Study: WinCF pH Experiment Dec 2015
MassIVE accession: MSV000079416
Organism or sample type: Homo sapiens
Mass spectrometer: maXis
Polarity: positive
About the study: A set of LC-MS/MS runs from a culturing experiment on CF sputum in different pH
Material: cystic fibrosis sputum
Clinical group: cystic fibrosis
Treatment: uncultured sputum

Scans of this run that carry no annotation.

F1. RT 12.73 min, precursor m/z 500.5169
500.517 100
497.574 20
121.109 18
289.037 17
136.112 17
161.139 14
153.126 14
215.177 14
340.284 14
159.116 13
163.001 13
460.346 13
399.246 12
120.964 12

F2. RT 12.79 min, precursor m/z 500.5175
500.520 100
497.573 57
498.490 20
142.945 15
149.089 14
156.035 14
274.151 14
135.080 13
454.288 12
164.094 12
304.192 12
307.140 12
109.106 12
498.547 12

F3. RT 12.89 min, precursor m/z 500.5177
500.516 100
497.576 95
498.582 35
361.268 17
201.086 13
423.000 13
498.495 12
243.282 12
457.318 12
167.115 11
401.214 11
136.024 11
251.131 11
263.164 11

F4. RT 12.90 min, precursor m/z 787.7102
184.072 100
787.713 20
185.077 9
606.551 8
124.998 7
605.553 6
785.700 6
785.660 6
179.982 5
784.586 5
784.634 4
603.540 4
124.087 4

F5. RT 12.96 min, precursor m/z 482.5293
480.548 100
482.531 57
254.282 19
464.516 12
258.276 9
312.324 9
256.265 8
133.098 7
280.299 7
226.252 6
255.290 6
268.303 5
122.105 5
189.019 5

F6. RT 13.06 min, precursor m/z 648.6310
264.266 100
265.270 25
590.544 16
645.519 16
282.278 16
494.565 16
264.311 15
510.557 15
646.392 12
581.682 12
149.024 12
177.116 11
157.102 11
266.280 11

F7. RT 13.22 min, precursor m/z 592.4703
104.108 100
592.468 24
184.072 22

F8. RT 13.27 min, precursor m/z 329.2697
184.071 100
236.236 32
185.071 23
248.863 21
286.312 20
115.979 16
161.973 16
105.111 16
245.107 15
287.314 15
200.841 14
208.855 14
145.085 14
286.000 14

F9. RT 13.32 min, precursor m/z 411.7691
337.202 100
319.192 62
339.220 38
338.206 29
321.220 21
371.769 20
321.212 20
303.214 17
370.248 16
357.228 14
323.226 13
184.073 12
264.264 12
340.225 11

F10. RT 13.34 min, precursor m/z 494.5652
494.564 100
184.074 12
478.331 7
95.089 6
318.815 6
125.002 5
310.921 5
180.951 5
123.115 5
231.124 5
470.454 5
238.959 5
400.387 5
252.147 4

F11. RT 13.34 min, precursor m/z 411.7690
337.203 100
339.217 62
319.194 38
338.203 30
322.222 30
357.234 29
321.217 27
355.211 25
240.031 24
371.263 23
372.264 22
340.223 20
304.218 20
371.766 20

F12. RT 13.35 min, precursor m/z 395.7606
337.203 100
357.246 83
319.194 63
343.197 55
338.206 35
313.203 34
348.240 28
355.218 23
348.746 22
339.215 20
344.195 19
357.747 18
163.015 18
366.250 17

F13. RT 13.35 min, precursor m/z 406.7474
335.163 100
184.071 54
313.206 46
331.212 42
295.194 33
264.264 29
386.291 29
334.173 28
345.206 27
336.170 26
357.251 23
159.116 23
321.228 22
125.003 22

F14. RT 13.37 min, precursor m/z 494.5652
494.562 100
184.069 22
222.021 14
271.091 12
289.138 10
388.221 10
334.111 10
252.058 10
343.216 10
355.275 10
228.111 10
357.752 10
140.974 9
326.883 9
